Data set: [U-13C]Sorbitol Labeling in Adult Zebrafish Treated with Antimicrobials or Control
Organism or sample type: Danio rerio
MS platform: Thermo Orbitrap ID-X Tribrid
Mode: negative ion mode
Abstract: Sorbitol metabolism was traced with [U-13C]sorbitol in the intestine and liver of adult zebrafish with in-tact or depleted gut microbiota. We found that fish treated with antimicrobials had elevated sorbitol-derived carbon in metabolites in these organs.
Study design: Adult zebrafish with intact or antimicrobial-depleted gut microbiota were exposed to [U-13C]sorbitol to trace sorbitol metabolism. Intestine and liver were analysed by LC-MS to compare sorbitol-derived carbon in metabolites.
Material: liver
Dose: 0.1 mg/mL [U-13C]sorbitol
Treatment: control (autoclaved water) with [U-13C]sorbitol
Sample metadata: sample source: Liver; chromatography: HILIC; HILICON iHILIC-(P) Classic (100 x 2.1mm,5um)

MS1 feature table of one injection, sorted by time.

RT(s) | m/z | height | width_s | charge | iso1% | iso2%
524 | 155.065 | 6.7e3 | 28 | 1 | 19 | -
524 | 217.059 | 3.3e3 | 10 | - | - | -
524 | 121.039 | 3.2e3 | 6 | - | - | -
525 | 89.024 | 9.1e4 | 4 | - | - | -
525 | 68.996 | 3.0e4 | 14 | - | - | -
525 | 73.030 | 2.6e4 | 13 | - | - | -
525 | 208.985 | 5.6e3 | 8 | - | - | -
525 | 121.031 | 3.6e3 | 11 | - | - | -
525 | 365.136 | 5.1e3 | 9 | 1 | 24 | -
525 | 156.001 | 4.2e3 | 7 | - | - | -
526 | 109.041 | 1.0e4 | 21 | - | - | -
526 | 154.066 | 4.3e3 | 8 | - | - | -
526 | 75.009 | 3.6e3 | 4 | - | - | -
527 | 74.025 | 1.5e4 | 2 | - | - | -
527 | 99.020 | 3.2e3 | 11 | - | - | -
527 | 292.058 | 6.7e3 | 7 | 1 | 9 | -
527 | 208.059 | 3.1e3 | 10 | - | - | -
527 | 173.424 | 3.1e3 | 27 | - | - | -
528 | 145.053 | 5.2e3 | 2 | - | - | -
528 | 173.093 | 3.3e3 | 8 | - | - | -
528 | 74.025 | 8.5e4 | 2 | - | - | -
528 | 230.041 | 3.6e3 | 11 | - | - | -
529 | 227.065 | 1.0e4 | 12 | - | - | -
529 | 226.998 | 3.6e3 | 4 | - | - | -
529 | 79.958 | 3.2e3 | 5 | - | - | -
530 | 128.036 | 5.0e4 | 8 | 1 | 3 | -
530 | 165.040 | 2.4e4 | 9 | 1 | 4 | -
530 | 347.103 | 4.6e3 | 11 | 1 | 19 | -
530 | 466.124 | 4.2e3 | 10 | 1 | 18 | -
530 | 211.001 | 3.7e3 | 10 | - | - | -
530 | 203.020 | 3.6e3 | 10 | - | - | -
530 | 132.868 | 1.8e4 | 26 | - | - | -
530 | 73.030 | 1.7e4 | 5 | - | - | -
530 | 291.131 | 9.8e3 | 7 | 1 | 19 | -
530 | 227.067 | 6.9e3 | 6 | 1 | 11 | -
530 | 208.057 | 5.0e3 | 11 | - | - | -
530 | 135.030 | 4.5e3 | 21 | - | - | -
530 | 154.066 | 3.9e3 | 10 | - | - | -
530 | 113.000 | 3.3e3 | 10 | - | - | -
531 | 195.052 | 4.5e3 | 3 | - | - | -
531 | 181.038 | 3.9e3 | 8 | - | - | -
531 | 134.866 | 7.8e3 | 24 | - | - | -
531 | 106.042 | 4.3e3 | 10 | - | - | -
532 | 145.066 | 3.0e4 | 10 | - | - | -
532 | 487.179 | 1.2e4 | 7 | - | - | -
532 | 313.113 | 1.0e4 | 8 | 1 | 10 | -
533 | 401.131 | 4.8e4 | 11 | - | - | -
533 | 161.046 | 2.6e4 | 11 | - | - | -
533 | 377.086 | 7.6e3 | 13 | 1 | 15 | 32
533 | 145.053 | 5.0e3 | 7 | - | - | -
533 | 134.865 | 5.8e3 | 29 | - | - | -
533 | 156.028 | 3.3e3 | 6 | - | - | -
534 | 131.035 | 6.6e4 | 10 | 1 | 3 | -
534 | 230.039 | 4.5e3 | 15 | - | - | -
534 | 239.115 | 3.5e3 | 10 | - | - | -
536 | 404.105 | 1.5e4 | 12 | - | - | -
536 | 146.046 | 5.5e4 | 7 | 1 | 4 | -
536 | 308.099 | 3.9e4 | 8 | 1 | 10 | -
536 | 104.035 | 2.8e4 | 6 | - | - | -
536 | 111.020 | 4.8e3 | 66 | - | - | -
536 | 87.045 | 3.1e3 | 13 | - | - | -
537 | 182.989 | 8.4e4 | 21 | - | - | -
537 | 226.996 | 1.4e4 | 13 | 1 | 8 | -
537 | 87.003 | 3.5e3 | 15 | - | - | -
538 | 102.056 | 4.4e3 | 17 | - | - | -
539 | 121.031 | 4.5e3 | 8 | - | - | -
539 | 134.895 | 4.0e3 | 11 | - | - | -
539 | 83.025 | 1.3e4 | 4 | - | - | -
539 | 127.051 | 9.0e3 | 4 | - | - | -
540 | 239.077 | 6.0e3 | 8 | - | - | -
540 | 98.972 | 3.9e3 | 12 | - | - | -
540 | 116.928 | 3.4e3 | 9 | - | - | -
540 | 254.016 | 6.5e4 | 11 | - | - | -
540 | 146.966 | 6.3e4 | 9 | - | - | -
540 | 320.092 | 1.5e4 | 8 | 1 | 12 | -
540 | 129.056 | 6.2e3 | 53 | - | - | -
540 | 99.008 | 4.3e3 | 10 | - | - | -
540 | 228.993 | 4.0e3 | 15 | - | - | -
541 | 106.041 | 1.2e4 | 16 | - | - | -
542 | 143.108 | 4.0e3 | 21 | - | - | -
542 | 109.041 | 6.0e3 | 38 | - | - | -
542 | 99.009 | 4.2e3 | 9 | - | - | -
542 | 95.025 | 3.1e3 | 17 | - | - | -
544 | 175.018 | 4.9e3 | 11 | - | - | -
545 | 116.072 | 7.5e3 | 5 | - | - | -
545 | 75.009 | 3.5e3 | 4 | - | - | -
545 | 114.020 | 6.5e3 | 6 | - | - | -
546 | 114.936 | 8.2e4 | 25 | - | - | -
546 | 116.935 | 2.4e4 | 19 | - | - | -
546 | 127.897 | 2.1e4 | 28 | - | - | -
546 | 113.036 | 1.5e4 | 7 | - | - | -
546 | 200.050 | 5.2e3 | 11 | - | - | -
546 | 101.025 | 4.1e3 | 5 | - | - | -
547 | 174.077 | 3.6e3 | 12 | - | - | -
548 | 174.017 | 5.5e3 | 14 | - | - | -
548 | 132.049 | 5.2e3 | 5 | - | - | -
548 | 289.018 | 3.7e3 | 9 | - | - | -
548 | 373.039 | 3.6e3 | 5 | - | - | -
548 | 238.021 | 8.3e4 | 10 | 1 | 3 | 2
549 | 115.004 | 7.9e4 | 8 | 1 | 1 | -
549 | 87.009 | 4.7e4 | 10 | - | - | -
550 | 89.025 | 8.9e4 | 4 | - | - | -
550 | 239.024 | 3.3e3 | 12 | - | - | -
550 | 109.041 | 3.1e3 | 4 | - | - | -
550 | 351.058 | 2.4e4 | 7 | - | - | -
550 | 260.002 | 5.4e3 | 8 | - | - | -
551 | 101.025 | 4.6e3 | 4 | - | - | -
552 | 177.030 | 5.2e3 | 11 | - | - | -
553 | 71.014 | 4.3e3 | 13 | - | - | -
553 | 148.061 | 4.7e3 | 8 | - | - | -
553 | 211.001 | 4.1e3 | 11 | - | - | -
554 | 89.025 | 1.0e5 | 10 | - | - | -
554 | 147.946 | 1.4e4 | 36 | - | - | -
555 | 195.051 | 1.4e4 | 7 | - | - | -
555 | 248.975 | 3.3e3 | 7 | - | - | -
555 | 136.863 | 3.2e3 | 8 | - | - | -
556 | 99.009 | 5.2e3 | 16 | - | - | -
556 | 101.024 | 1.5e4 | 24 | - | - | -
556 | 74.025 | 8.4e3 | 10 | - | - | -
557 | 73.030 | 3.3e4 | 9 | 1 | 2 | -
557 | 255.018 | 3.1e3 | 8 | - | - | -
558 | 401.131 | 7.3e4 | 9 | 1 | 12 | 2
558 | 161.046 | 6.3e4 | 9 | 1 | 4 | -
558 | 377.086 | 8.5e3 | 10 | - | - | -
558 | 221.066 | 5.5e3 | 10 | - | - | -
558 | 453.101 | 3.5e3 | 8 | 1 | 23 | -
559 | 404.105 | 2.2e4 | 8 | 1 | 13 | 3
559 | 131.046 | 6.1e3 | 4 | - | - | -
559 | 119.032 | 3.3e3 | 6 | - | - | -
560 | 254.016 | 8.3e4 | 10 | - | - | -
560 | 101.061 | 5.5e3 | 34 | - | - | -
560 | 96.970 | 4.7e3 | 2 | - | - | -
560 | 236.004 | 7.8e3 | 13 | - | - | -
560 | 221.068 | 3.2e3 | 11 | - | - | -
561 | 226.996 | 1.3e4 | 12 | 1 | 9 | 34
561 | 106.042 | 4.0e3 | 5 | - | - | -
561 | 156.998 | 3.2e3 | 9 | - | - | -
562 | 132.868 | 1.1e4 | 28 | - | - | -
562 | 149.945 | 6.1e3 | 41 | - | - | -
562 | 174.957 | 7.8e4 | 31 | - | - | -
562 | 83.025 | 2.2e4 | 28 | - | - | -
562 | 106.041 | 1.1e4 | 21 | - | - | -
562 | 99.009 | 4.4e3 | 8 | - | - | -
562 | 134.894 | 4.2e3 | 7 | - | - | -
562 | 116.035 | 3.6e3 | 7 | - | - | -
563 | 78.959 | 8.0e4 | 5 | - | - | -
563 | 82.041 | 3.1e3 | 17 | - | - | -
563 | 146.966 | 9.0e4 | 8 | - | - | -
563 | 128.010 | 3.3e3 | 34 | - | - | -
565 | 120.038 | 2.1e4 | 8 | - | - | -
565 | 141.020 | 9.9e3 | 28 | - | - | -
567 | 278.073 | 3.2e3 | 11 | - | - | -
568 | 123.902 | 1.0e5 | 6 | - | - | -
568 | 174.093 | 9.0e3 | 8 | - | - | -
568 | 174.092 | 8.5e3 | 9 | - | - | -
569 | 259.066 | 8.3e3 | 9 | 1 | 8 | -
570 | 237.084 | 2.7e4 | 7 | - | - | -
570 | 349.184 | 1.5e4 | 7 | 1 | 13 | -
570 | 210.065 | 7.9e3 | 10 | - | - | -
570 | 371.166 | 7.7e3 | 7 | 1 | 11 | -
570 | 175.085 | 4.1e3 | 7 | - | - | -
570 | 88.041 | 4.0e3 | 6 | - | - | -
570 | 212.062 | 3.6e3 | 7 | - | - | -
570 | 109.041 | 3.6e3 | 9 | - | - | -
571 | 256.091 | 1.2e4 | 10 | 1 | 9 | -
571 | 232.047 | 4.1e3 | 9 | - | - | -
573 | 76.970 | 4.2e3 | 12 | - | - | -
573 | 141.013 | 3.1e3 | 4 | - | - | -
573 | 179.056 | 1.0e5 | 7 | 1 | 3 | -
573 | 215.032 | 5.9e3 | 7 | 1 | 11 | 29
573 | 242.051 | 5.8e3 | 8 | - | - | -
574 | 120.038 | 1.9e4 | 3 | - | - | -
574 | 174.992 | 3.7e3 | 58 | - | - | -
574 | 151.043 | 3.5e3 | 51 | - | - | -
575 | 116.072 | 1.2e4 | 29 | - | - | -
575 | 147.947 | 3.4e3 | 6 | - | - | -
576 | 174.957 | 9.4e4 | 17 | - | - | -
576 | 94.981 | 5.5e4 | 21 | - | - | -
576 | 73.030 | 3.6e4 | 34 | - | - | -
576 | 103.040 | 3.4e4 | 52 | - | - | -
576 | 117.019 | 6.6e4 | 13 | 1 | 2 | -
576 | 96.970 | 1.2e4 | 21 | - | - | -
576 | 88.004 | 4.2e3 | 48 | - | - | -
576 | 270.103 | 4.1e3 | 7 | - | - | -
576 | 123.989 | 3.7e3 | 12 | - | - | -
577 | 112.052 | 1.2e4 | 41 | - | - | -
577 | 115.040 | 7.4e3 | 20 | - | - | -
578 | 159.030 | 1.0e4 | 11 | - | - | -
578 | 267.072 | 5.9e3 | 9 | - | - | -
578 | 159.066 | 4.4e3 | 27 | - | - | -
579 | 156.998 | 3.4e3 | 4 | - | - | -
579 | 68.996 | 4.2e4 | 23 | - | - | -
579 | 243.009 | 7.6e3 | 49 | - | - | -
579 | 202.079 | 7.5e3 | 41 | - | - | -
579 | 106.041 | 4.1e3 | 11 | - | - | -
579 | 118.051 | 3.7e3 | 12 | - | - | -
580 | 431.033 | 4.1e3 | 12 | - | - | -
580 | 121.031 | 3.4e3 | 12 | - | - | -
581 | 121.039 | 3.3e3 | 45 | - | - | -
581 | 134.047 | 3.0e3 | 4 | - | - | -
581 | 89.025 | 1.1e5 | 3 | - | - | -
581 | 158.046 | 4.3e3 | 9 | - | - | -
582 | 428.059 | 1.8e4 | 10 | 1 | 15 | -
582 | 293.176 | 1.3e4 | 44 | - | - | -
582 | 409.051 | 9.9e3 | 9 | - | - | -
582 | 201.025 | 8.9e3 | 48 | - | - | -
582 | 146.046 | 2.2e4 | 8 | - | - | -
582 | 347.054 | 1.4e4 | 7 | - | - | -
582 | 693.119 | 7.5e3 | 7 | 1 | 25 | -
582 | 143.035 | 5.8e3 | 4 | - | - | -
582 | 86.515 | 3.5e3 | 9 | - | - | -
583 | 256.236 | 3.5e3 | 68 | - | - | -
584 | 82.041 | 5.9e3 | 34 | - | - | -
584 | 368.038 | 1.0e4 | 10 | - | - | -
584 | 96.970 | 7.2e3 | 2 | - | - | -
584 | 134.047 | 3.5e3 | 19 | - | - | -
585 | 217.003 | 4.5e4 | 46 | - | - | -
585 | 156.991 | 2.6e4 | 65 | - | - | -
585 | 255.233 | 2.4e4 | 53 | - | - | -
585 | 120.039 | 1.8e4 | 4 | - | - | -
586 | 157.123 | 1.7e4 | 71 | - | - | -
586 | 118.993 | 1.1e4 | 24 | - | - | -
586 | 127.015 | 6.4e3 | 39 | - | - | -
586 | 146.025 | 4.9e3 | 44 | - | - | -
586 | 404.014 | 3.4e3 | 12 | - | - | -
586 | 337.078 | 3.1e3 | 9 | - | - | -
586 | 510.062 | 3.1e3 | 10 | 1 | 19 | -
586 | 209.030 | 3.1e3 | 18 | - | - | -
586 | 233.154 | 3.0e3 | 37 | - | - | -
587 | 147.030 | 3.7e4 | 31 | 1 | 4 | -
587 | 130.087 | 2.3e4 | 80 | - | - | -
587 | 182.989 | 1.0e5 | 57 | - | - | -
587 | 96.970 | 9.2e3 | 9 | - | - | -
587 | 182.012 | 6.8e3 | 7 | - | - | -
587 | 99.006 | 6.3e3 | 25 | - | - | -
588 | 191.019 | 9.0e3 | 19 | - | - | -
589 | 103.040 | 3.3e4 | 10 | - | - | -
589 | 129.019 | 8.4e3 | 40 | - | - | -
589 | 307.080 | 8.2e4 | 2 | - | - | -
589 | 75.009 | 8.8e3 | 8 | - | - | -
589 | 121.029 | 5.5e3 | 53 | - | - | -
590 | 114.936 | 3.8e4 | 26 | - | - | -
590 | 286.060 | 1.6e4 | 8 | 1 | 10 | 4
590 | 113.000 | 3.9e3 | 5 | - | - | -
590 | 214.832 | 3.6e3 | 5 | - | - | -
590 | 96.970 | 8.8e3 | 3 | - | - | -
591 | 283.264 | 7.9e3 | 70 | - | - | -
591 | 270.103 | 4.0e3 | 6 | - | - | -
591 | 369.072 | 3.0e3 | 5 | - | - | -
592 | 125.900 | 9.8e4 | 14 | - | - | -
592 | 328.059 | 3.5e4 | 7 | 1 | 10 | -
592 | 613.161 | 5.4e3 | 6 | 1 | 22 | -
592 | 309.075 | 5.1e3 | 7 | - | - | -
592 | 143.071 | 3.5e3 | 45 | - | - | -
592 | 324.094 | 1.3e4 | 7 | 1 | 16 | -
592 | 76.519 | 3.3e3 | 7 | - | - | -
592 | 88.041 | 3.1e3 | 7 | - | - | -
593 | 272.088 | 6.0e3 | 6 | - | - | -
593 | 88.004 | 3.1e3 | 10 | - | - | -
593 | 78.959 | 6.3e4 | 2 | - | - | -
594 | 76.520 | 3.9e3 | 9 | - | - | -
595 | 112.988 | 7.6e3 | 9 | - | - | -
595 | 489.143 | 2.5e4 | 6 | 1 | 17 | -
595 | 96.970 | 9.1e3 | 4 | - | - | -
595 | 132.042 | 3.7e3 | 4 | - | - | -
596 | 242.072 | 2.3e4 | 6 | - | - | -
596 | 101.025 | 3.0e3 | 9 | - | - | -
597 | 121.031 | 3.5e3 | 5 | - | - | -
598 | 175.047 | 6.5e3 | 8 | - | - | -
598 | 173.423 | 3.7e3 | 3 | - | - | -
598 | 116.935 | 3.3e3 | 4 | - | - | -
598 | 168.048 | 2.4e4 | 9 | - | - | -
598 | 168.052 | 3.4e3 | 11 | - | - | -
599 | 114.937 | 6.2e3 | 4 | - | - | -
599 | 244.058 | 3.2e3 | 6 | - | - | -
599 | 94.981 | 3.0e3 | 8 | - | - | -
599 | 180.030 | 1.3e4 | 6 | 1 | 12 | -
599 | 228.064 | 1.3e4 | 8 | - | - | -
599 | 218.035 | 1.2e4 | 10 | 1 | 8 | 34
599 | 608.213 | 8.3e3 | 7 | 1 | 24 | -
599 | 132.041 | 5.5e3 | 7 | - | - | -
599 | 245.054 | 3.9e3 | 18 | - | - | -
599 | 87.009 | 3.3e3 | 4 | - | - | -
599 | 175.049 | 3.2e3 | 4 | - | - | -
600 | 122.985 | 3.4e4 | 6 | - | - | -
600 | 324.083 | 1.1e4 | 14 | - | - | -
600 | 228.066 | 5.7e3 | 10 | - | - | -
600 | 169.040 | 3.6e3 | 9 | - | - | -
600 | 135.030 | 8.7e3 | 10 | - | - | -
600 | 255.235 | 8.6e3 | 4 | - | - | -
600 | 243.077 | 6.3e3 | 10 | - | - | -
600 | 96.970 | 4.8e3 | 3 | - | - | -
600 | 180.032 | 4.0e3 | 9 | - | - | -
600 | 173.424 | 3.9e3 | 7 | - | - | -
600 | 116.072 | 3.7e3 | 5 | - | - | -
600 | 321.087 | 3.3e3 | 19 | - | - | -
600 | 129.039 | 3.3e3 | 8 | - | - | -
600 | 105.019 | 3.1e3 | 11 | - | - | -
601 | 242.086 | 4.3e4 | 8 | 1 | 7 | -
601 | 242.090 | 1.9e4 | 8 | - | - | -
601 | 147.043 | 3.6e3 | 9 | - | - | -
601 | 228.049 | 3.4e3 | 10 | - | - | -
601 | 329.112 | 2.7e4 | 7 | 1 | 9 | -
601 | 662.103 | 1.2e4 | 10 | - | - | -
601 | 112.052 | 4.7e3 | 4 | - | - | -
602 | 102.056 | 8.6e4 | 8 | - | - | -
602 | 242.070 | 1.2e4 | 9 | - | - | -
602 | 218.037 | 5.5e3 | 12 | - | - | -
602 | 205.035 | 4.9e3 | 11 | - | - | -
603 | 82.041 | 3.0e3 | 6 | - | - | -
603 | 289.033 | 4.8e3 | 9 | - | - | -
604 | 116.935 | 3.4e3 | 4 | - | - | -
606 | 154.027 | 5.7e3 | 10 | - | - | -
606 | 99.007 | 4.2e3 | 3 | - | - | -
607 | 205.037 | 3.3e3 | 8 | - | - | -
607 | 114.936 | 2.2e4 | 4 | - | - | -
607 | 120.038 | 1.4e4 | 5 | - | - | -
608 | 125.900 | 5.8e4 | 31 | - | - | -
609 | 267.072 | 9.5e3 | 10 | 1 | 13 | -
609 | 121.031 | 4.2e3 | 16 | - | - | -
610 | 270.103 | 3.7e3 | 4 | - | - | -
610 | 181.038 | 3.1e3 | 7 | - | - | -
610 | 106.041 | 4.3e3 | 35 | - | - | -
611 | 182.989 | 1.1e5 | 8 | - | - | -
611 | 114.936 | 2.7e4 | 6 | - | - | -
611 | 177.040 | 4.5e3 | 17 | - | - | -
612 | 161.045 | 1.8e4 | 12 | - | - | -
612 | 75.009 | 1.1e4 | 31 | - | - | -
612 | 112.999 | 7.3e3 | 4 | - | - | -
612 | 123.989 | 3.0e3 | 15 | - | - | -
612 | 99.007 | 5.6e3 | 3 | - | - | -
613 | 99.020 | 6.0e3 | 38 | - | - | -
613 | 141.013 | 4.5e3 | 2 | - | - | -
614 | 89.025 | 1.0e5 | 4 | - | - | -
614 | 118.993 | 1.1e4 | 19 | - | - | -
615 | 98.025 | 8.8e3 | 17 | - | - | -
616 | 106.041 | 3.1e3 | 5 | - | - | -
618 | 88.040 | 1.5e4 | 12 | - | - | -
618 | 111.020 | 4.3e3 | 56 | - | - | -
619 | 134.894 | 3.2e3 | 11 | - | - | -
619 | 403.556 | 1.4e4 | 7 | 2 | 25 | -
619 | 121.031 | 4.5e3 | 29 | - | - | -
620 | 213.016 | 4.0e3 | 9 | - | - | -
620 | 87.003 | 3.8e3 | 29 | - | - | -
621 | 160.061 | 4.3e3 | 8 | - | - | -
621 | 134.865 | 4.7e3 | 28 | - | - | -
621 | 143.071 | 3.9e3 | 25 | - | - | -
621 | 113.000 | 3.5e3 | 4 | - | - | -
622 | 162.982 | 4.6e4 | 45 | - | - | -
622 | 132.868 | 9.7e3 | 57 | - | - | -
622 | 141.011 | 3.5e3 | 4 | - | - | -
622 | 83.025 | 1.8e4 | 17 | 1 | 4 | -
622 | 141.013 | 4.3e3 | 5 | - | - | -
622 | 174.992 | 4.0e3 | 55 | - | - | -
622 | 115.040 | 3.9e3 | 5 | - | - | -
622 | 113.989 | 3.8e3 | 45 | - | - | -
622 | 82.041 | 3.6e3 | 4 | - | - | -
623 | 87.009 | 9.3e3 | 36 | - | - | -
624 | 101.024 | 1.2e4 | 19 | 1 | 5 | -
624 | 126.031 | 3.1e3 | 18 | - | - | -
625 | 664.117 | 1.5e4 | 8 | 1 | 22 | -
625 | 201.025 | 7.4e3 | 56 | - | - | -
625 | 151.043 | 4.4e3 | 34 | - | - | -
625 | 128.010 | 3.9e3 | 33 | - | - | -
625 | 136.863 | 3.1e3 | 4 | - | - | -
626 | 130.087 | 2.5e4 | 57 | - | - | -
626 | 143.035 | 8.6e3 | 23 | 1 | 10 | -
626 | 202.079 | 7.7e3 | 54 | - | - | -
627 | 94.981 | 4.5e4 | 10 | - | - | -
627 | 68.996 | 4.5e4 | 15 | - | - | -
627 | 103.040 | 3.3e4 | 51 | - | - | -
627 | 124.040 | 4.5e3 | 26 | - | - | -
627 | 563.183 | 1.0e5 | 9 | 1 | 18 | 4
627 | 116.072 | 1.3e4 | 55 | - | - | -
627 | 101.024 | 1.2e4 | 39 | - | - | -
627 | 248.973 | 7.8e3 | 64 | - | - | -
627 | 82.041 | 5.3e3 | 15 | - | - | -
627 | 149.944 | 4.9e3 | 54 | - | - | -
628 | 145.050 | 1.1e4 | 22 | - | - | -
628 | 88.041 | 4.4e3 | 3 | - | - | -
628 | 171.102 | 3.5e3 | 38 | - | - | -
629 | 503.162 | 3.5e4 | 10 | 1 | 19 | -
629 | 167.997 | 1.1e4 | 7 | - | - | -
629 | 566.157 | 5.2e3 | 8 | - | - | -
629 | 645.186 | 4.1e3 | 10 | 1 | 29 | -
629 | 110.025 | 3.2e3 | 26 | - | - | -
630 | 243.009 | 8.3e3 | 57 | - | - | -
630 | 270.101 | 7.0e3 | 38 | 1 | 10 | -
630 | 341.109 | 4.5e3 | 11 | - | - | -
630 | 179.046 | 3.4e3 | 57 | - | - | -
630 | 223.020 | 8.7e3 | 45 | - | - | -
631 | 118.993 | 1.3e4 | 15 | - | - | -
631 | 141.013 | 7.9e3 | 3 | - | - | -
631 | 88.004 | 4.4e3 | 58 | - | - | -
632 | 143.035 | 7.7e3 | 21 | - | - | -
632 | 99.006 | 2.0e4 | 29 | - | - | -
632 | 181.009 | 4.4e3 | 21 | - | - | -
632 | 113.000 | 4.0e3 | 7 | - | - | -
632 | 78.959 | 3.9e3 | 5 | - | - | -
632 | 76.970 | 3.4e3 | 18 | - | - | -
